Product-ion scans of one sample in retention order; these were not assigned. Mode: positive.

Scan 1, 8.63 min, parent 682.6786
665.4588 (I=100)
682.6793 (I=43)
609.4020 (I=23)
664.6731 (I=13)
497.2710 (I=11)
553.3336 (I=10)
552.3293 (I=8)
646.6295 (I=4)
496.2713 (I=4)
441.2085 (I=3)

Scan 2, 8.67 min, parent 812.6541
812.6581 (I=100)
794.6860 (I=47)
632.6331 (I=20)
421.3680 (I=20)
423.3829 (I=17)
671.6321 (I=14)
264.2685 (I=10)
392.2923 (I=9)
390.2783 (I=8)
614.6233 (I=6)

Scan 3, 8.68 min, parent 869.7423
869.7421 (I=100)
184.0731 (I=19)
858.6952 (I=6)
810.5956 (I=3)
684.6036 (I=1)
851.7396 (I=1)
859.6997 (I=1)
686.6201 (I=1)

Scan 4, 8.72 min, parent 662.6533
644.6323 (I=100)
264.2690 (I=36)
341.3050 (I=20)
361.2745 (I=7)
278.2833 (I=7)
626.6190 (I=6)
645.5533 (I=5)
626.6424 (I=5)
287.2335 (I=5)
645.5316 (I=4)

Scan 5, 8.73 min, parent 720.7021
605.5494 (I=100)
703.6118 (I=54)
601.5174 (I=52)
421.3311 (I=51)
423.3460 (I=36)
685.5995 (I=19)
579.5303 (I=13)
342.3067 (I=13)
341.3072 (I=11)
419.3425 (I=9)

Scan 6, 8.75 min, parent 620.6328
620.6332 (I=100)
602.6163 (I=27)
266.2834 (I=22)
354.3730 (I=8)
525.2323 (I=3)
603.5573 (I=1)
284.2909 (I=1)
280.3025 (I=1)
555.2639 (I=1)
537.2626 (I=1)

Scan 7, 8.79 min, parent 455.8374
321.2102 (I=100)
455.8349 (I=37)
407.3216 (I=13)
354.4023 (I=3)
163.0126 (I=3)

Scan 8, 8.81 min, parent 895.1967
835.6185 (I=100)
711.6278 (I=79)
836.6158 (I=59)
712.6307 (I=34)
895.1950 (I=29)
689.6423 (I=23)
146.9807 (I=10)
690.6501 (I=8)
467.2511 (I=4)

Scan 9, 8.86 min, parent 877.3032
184.0725 (I=100)
186.0775 (I=40)
185.0762 (I=39)
873.7170 (I=38)
692.6496 (I=32)
691.6512 (I=27)
872.7126 (I=21)
690.6414 (I=19)
858.6955 (I=13)
715.6490 (I=10)

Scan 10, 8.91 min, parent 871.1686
184.0733 (I=100)
871.1629 (I=96)
689.6392 (I=18)
690.6508 (I=12)
686.6160 (I=7)
846.7004 (I=7)
868.6713 (I=6)
685.6155 (I=5)
185.0745 (I=4)
849.6450 (I=4)

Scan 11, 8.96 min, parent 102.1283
102.1291 (I=100)
60.0476 (I=55)
60.0842 (I=25)
58.0689 (I=4)
74.0977 (I=3)
84.0825 (I=2)
57.0725 (I=1)
61.0673 (I=1)

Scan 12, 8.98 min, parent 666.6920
666.6860 (I=100)
647.4615 (I=36)
610.3954 (I=17)
579.6273 (I=16)
648.6473 (I=13)
551.5120 (I=12)
264.2683 (I=11)
311.3054 (I=10)
608.6400 (I=10)
649.6570 (I=9)

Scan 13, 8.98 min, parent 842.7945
452.5198 (I=100)
680.6923 (I=30)
184.0733 (I=19)
662.6801 (I=17)
824.7189 (I=5)

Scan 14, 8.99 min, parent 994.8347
308.2952 (I=100)
589.5543 (I=55)
310.3093 (I=23)
587.5369 (I=17)
588.5466 (I=11)
726.5330 (I=8)
936.7202 (I=6)
936.7678 (I=6)
936.6547 (I=5)
895.7016 (I=5)

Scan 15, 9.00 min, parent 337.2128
59.0632 (I=100)
337.2096 (I=45)
279.0961 (I=4)
201.0515 (I=3)
254.1537 (I=2)

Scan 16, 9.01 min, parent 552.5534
440.4072 (I=100)
394.4016 (I=19)
422.3979 (I=9)
336.3598 (I=8)
534.5211 (I=7)
352.3947 (I=5)
550.7863 (I=4)
285.2956 (I=3)
160.0962 (I=3)
338.3736 (I=3)

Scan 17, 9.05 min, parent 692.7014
692.7036 (I=100)
577.5195 (I=69)
414.2701 (I=21)
413.2646 (I=11)
59.0627 (I=6)
302.1441 (I=5)
413.4640 (I=3)
301.1320 (I=3)
675.4905 (I=2)
301.1460 (I=2)

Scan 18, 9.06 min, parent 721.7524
686.6181 (I=100)
606.5516 (I=94)
721.7513 (I=74)
397.2755 (I=53)
634.6517 (I=24)
59.0626 (I=18)
704.6364 (I=18)
88.1127 (I=17)
342.3127 (I=14)
424.3850 (I=12)

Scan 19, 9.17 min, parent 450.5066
450.5023 (I=100)
59.0634 (I=11)
282.3169 (I=3)
60.0663 (I=2)
284.3332 (I=2)
228.2706 (I=1)
254.2775 (I=1)
415.2745 (I=1)
60.0806 (I=1)
200.2363 (I=1)

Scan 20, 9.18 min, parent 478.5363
478.5336 (I=100)
88.1123 (I=37)

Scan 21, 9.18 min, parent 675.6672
640.6279 (I=100)
360.3520 (I=28)
675.6656 (I=10)
658.6403 (I=4)

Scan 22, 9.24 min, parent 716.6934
716.6935 (I=100)
59.0624 (I=15)
699.6032 (I=3)
601.5256 (I=2)
575.5153 (I=2)
699.5709 (I=2)
680.6141 (I=1)
339.2843 (I=1)
699.6306 (I=1)
639.6137 (I=1)

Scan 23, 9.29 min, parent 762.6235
680.6171 (I=100)
465.3951 (I=57)
184.0730 (I=39)
491.4107 (I=36)
573.4875 (I=35)
463.3755 (I=35)
601.5179 (I=27)
575.5052 (I=20)
745.6353 (I=15)
547.4750 (I=14)

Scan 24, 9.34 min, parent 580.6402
580.6380 (I=100)
301.1418 (I=18)
302.1449 (I=17)
59.0620 (I=3)
562.6179 (I=2)
578.7770 (I=2)
522.5656 (I=1)
562.6379 (I=1)
340.3847 (I=1)
517.4667 (I=1)

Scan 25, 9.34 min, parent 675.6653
640.6283 (I=100)
360.3519 (I=17)
675.6639 (I=12)
658.6362 (I=3)

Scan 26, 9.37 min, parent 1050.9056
1050.9028 (I=100)
974.8385 (I=17)
548.5392 (I=4)
992.8605 (I=2)
427.3008 (I=1)
530.5247 (I=1)
566.5515 (I=1)
264.2680 (I=1)
1014.8611 (I=1)
1032.8629 (I=1)

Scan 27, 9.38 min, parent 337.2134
59.0630 (I=100)
337.2143 (I=56)
254.1495 (I=3)

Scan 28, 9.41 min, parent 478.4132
88.1129 (I=100)

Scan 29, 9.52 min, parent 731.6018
340.2926 (I=100)
339.2915 (I=93)
590.5651 (I=66)
393.2938 (I=52)
184.0747 (I=49)
392.2931 (I=44)
589.5573 (I=11)
729.2333 (I=11)
713.6770 (I=9)
59.0623 (I=8)

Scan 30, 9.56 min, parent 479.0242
88.1130 (I=100)
89.1159 (I=17)
413.2512 (I=2)

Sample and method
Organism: Mus musculus
Sample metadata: time: 24 weeks of age; strain: C57BL/6; treatment: high-fat diet plus streptozotocin; material: dorsal root ganglia
Dataset: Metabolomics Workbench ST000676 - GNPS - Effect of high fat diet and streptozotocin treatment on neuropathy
